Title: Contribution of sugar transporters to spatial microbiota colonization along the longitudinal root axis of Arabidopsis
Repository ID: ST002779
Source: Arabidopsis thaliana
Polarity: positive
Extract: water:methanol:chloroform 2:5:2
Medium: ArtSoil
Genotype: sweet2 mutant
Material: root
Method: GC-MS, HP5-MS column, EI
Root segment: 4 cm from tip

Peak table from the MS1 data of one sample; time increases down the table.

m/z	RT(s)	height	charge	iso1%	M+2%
116.0	716	4.0e3	-	-	-
143.0	716	1.7e3	-	-	-
118.0	716	1.7e3	-	-	-
117.0	716	6.4e3	-	-	-
306.1	716	5.7e3	1	35	14
205.0	716	4.7e3	-	-	-
234.0	716	2.9e3	1	25	-
231.0	716	1.2e3	-	-	-
191.0	717	2.0e3	-	-	-
217.1	717	3.8e3	-	-	-
218.0	717	1.7e3	-	-	-
373.0	717	1.3e3	1	41	15
155.0	718	2.3e3	-	-	-
173.0	718	1.2e3	-	-	-
129.0	719	2.0e3	-	-	-
363.0	719	1.4e3	1	23	-
211.0	720	7.6e3	1	19	-
283.0	720	2.9e3	1	24	-
227.0	720	1.4e3	-	-	-
156.0	721	5.0e3	-	-	-
157.0	722	2.5e3	-	-	-
327.0	723	3.5e3	-	-	-
254.0	723	2.1e3	-	-	-
328.0	723	1.5e3	-	-	-
179.0	723	1.4e3	-	-	-
296.1	724	1.5e3	-	-	-
311.1	724	1.5e3	-	-	-
295.1	724	4.0e3	-	-	-
310.1	724	4.0e3	-	-	-
217.1	725	4.2e3	-	-	-
142.0	728	1.7e3	-	-	-
174.0	730	2.0e3	-	-	-
84.0	731	8.6e3	-	-	-
129.0	731	6.2e3	-	-	-
221.0	731	1.9e3	-	-	-
113.0	731	1.8e3	-	-	-
348.1	731	8.3e3	1	35	16
218.1	731	6.9e3	-	-	-
100.0	731	4.7e3	-	-	-
204.1	731	4.0e3	-	-	-
258.1	731	3.7e3	1	27	14
245.1	731	2.3e3	-	-	-
140.0	731	2.0e3	-	-	-
114.0	731	1.9e3	-	-	-
320.1	731	1.7e3	-	-	-
203.1	731	1.5e3	-	-	-
363.1	731	4.2e3	1	32	17
219.0	731	1.9e3	-	-	-
274.1	731	1.6e3	-	-	-
154.0	731	1.3e3	-	-	-
217.1	731	5.4e3	-	-	-
267.0	733	5.6e3	1	24	14
223.0	733	4.0e3	1	27	13
193.0	733	3.3e3	1	21	15
262.1	734	6.5e3	1	28	12
282.0	734	1.6e3	-	-	-
143.0	735	1.3e3	-	-	-
129.0	735	8.1e3	-	-	-
116.0	735	4.9e3	-	-	-
132.0	735	4.4e3	-	-	-
191.0	735	3.8e3	-	-	-
101.0	735	2.9e3	-	-	-
217.1	735	1.0e4	-	-	-
204.0	735	3.2e3	-	-	-
155.0	735	2.9e3	-	-	-
170.0	735	1.5e3	-	-	-
61.0	736	2.9e3	-	-	-
219.0	736	1.8e3	-	-	-
83.0	736	1.7e3	-	-	-
192.1	737	4.1e3	-	-	-
185.0	737	1.4e3	-	-	-
138.1	737	1.2e3	-	-	-
218.1	737	5.9e3	-	-	-
96.0	737	3.3e3	-	-	-
107.9	737	1.2e3	-	-	-
231.0	738	1.3e3	-	-	-
66.9	738	2.0e3	-	-	-
188.0	740	2.0e3	-	-	-
217.0	740	1.9e3	-	-	-
204.0	741	2.8e3	-	-	-
197.0	741	2.8e3	-	-	-
86.0	741	2.4e3	-	-	-
175.1	741	3.9e3	-	-	-
89.0	741	1.8e3	-	-	-
176.1	741	1.7e3	-	-	-
286.1	741	1.6e3	-	-	-
84.0	742	2.3e3	-	-	-
377.1	742	4.9e3	1	22	-
397.2	742	6.0e3	1	33	14
129.0	743	4.2e3	-	-	-
259.1	743	1.2e3	-	-	-
117.0	743	9.4e3	1	16	-
145.0	743	2.2e3	-	-	-
257.2	743	1.0e4	1	23	-
132.0	743	4.6e3	-	-	-
211.0	745	2.3e3	1	24	-
283.0	745	1.4e3	-	-	-
214.2	746	3.9e3	1	22	-
99.0	748	1.3e3	-	-	-
295.0	748	1.3e3	1	33	-
341.0	748	2.2e3	-	-	-
414.1	748	1.2e3	-	-	-
326.1	748	3.8e3	-	-	-
591.2	748	1.3e3	-	-	-
271.0	749	2.2e3	1	25	-
281.0	750	9.7e3	1	30	21
415.0	750	3.5e3	1	43	-
401.0	750	7.9e3	1	40	-
266.9	750	2.8e3	-	-	-
402.9	750	2.8e3	1	31	15
327.0	750	2.6e3	1	35	27
417.0	750	1.2e3	1	39	-
245.1	750	3.2e3	1	25	18
384.9	750	1.5e3	1	36	-
205.0	750	1.3e3	-	-	-
231.0	750	1.3e3	-	-	-
156.9	750	1.3e3	-	-	-
204.0	753	1.2e3	-	-	-
66.9	755	1.6e3	-	-	-
307.1	758	1.9e3	-	-	-
275.0	758	1.2e3	1	25	-
217.1	758	5.5e3	-	-	-
245.0	758	1.7e3	-	-	-
118.0	760	2.1e3	-	-	-
258.0	760	2.7e3	1	25	16
114.0	760	1.3e3	-	-	-
219.0	760	1.2e3	-	-	-
132.1	760	9.7e3	-	-	-
141.1	760	8.9e3	-	-	-
188.1	760	8.4e3	-	-	-
117.0	760	6.2e3	-	-	-
218.1	760	4.1e3	-	-	-
100.0	760	3.6e3	-	-	-
202.0	760	3.2e3	-	-	-
115.0	760	2.5e3	-	-	-
159.0	760	2.3e3	-	-	-
142.0	760	1.9e3	-	-	-
213.1	760	1.8e3	-	-	-
143.0	760	1.6e3	-	-	-
215.0	760	1.6e3	-	-	-
243.0	760	1.4e3	-	-	-
348.1	760	1.4e3	1	36	16
101.9	760	1.4e3	-	-	-
333.0	760	1.2e3	1	29	-
189.0	760	2.2e3	-	-	-
129.0	760	1.9e3	-	-	-
190.0	760	1.9e3	-	-	-
204.0	760	1.3e3	-	-	-
305.1	760	1.3e3	-	-	-
216.0	760	1.3e3	-	-	-
213.1	761	1.8e3	-	-	-
307.1	761	1.4e3	-	-	-
271.0	761	3.8e3	1	25	18
174.1	765	4.3e3	-	-	-
294.1	766	1.8e3	1	29	-
279.1	766	1.3e3	-	-	-
212.0	767	1.2e3	-	-	-
197.0	767	2.4e3	-	-	-
155.1	767	1.9e3	-	-	-
71.1	768	6.1e3	-	-	-
99.1	768	1.7e3	-	-	-
85.1	768	4.8e3	-	-	-
205.0	769	1.9e3	-	-	-
233.0	769	1.4e3	-	-	-
88.9	769	1.3e3	-	-	-
103.0	769	1.0e4	1	13	-
217.1	769	1.0e4	1	22	-
307.1	769	7.1e3	1	30	16
160.0	769	1.5e3	-	-	-
189.0	769	2.9e3	-	-	-
169.0	769	1.8e3	-	-	-
277.1	769	1.6e3	-	-	-
187.0	770	2.3e3	-	-	-
219.0	770	1.4e3	-	-	-
303.1	770	1.7e3	1	34	-
204.0	770	2.9e3	-	-	-
84.0	772	4.1e3	-	-	-
157.1	772	4.0e3	-	-	-
90.0	772	3.3e3	-	-	-
116.0	772	3.0e3	-	-	-
229.1	772	2.4e3	-	-	-
275.0	772	1.8e3	-	-	-
139.0	772	1.5e3	-	-	-
230.0	772	1.3e3	-	-	-
172.0	772	1.3e3	-	-	-
83.0	772	4.3e3	-	-	-
158.0	772	3.2e3	-	-	-
243.0	772	1.8e3	-	-	-
275.1	772	1.7e3	-	-	-
220.0	772	1.4e3	-	-	-
181.0	774	1.3e3	-	-	-
166.0	774	2.4e3	-	-	-
255.0	774	1.6e3	-	-	-
224.0	774	1.4e3	-	-	-
199.1	774	5.8e3	1	16	-
128.0	774	2.6e3	-	-	-
205.0	775	2.0e3	-	-	-
203.0	775	1.7e3	-	-	-
221.1	775	7.0e3	1	27	11
165.0	775	3.4e3	-	-	-
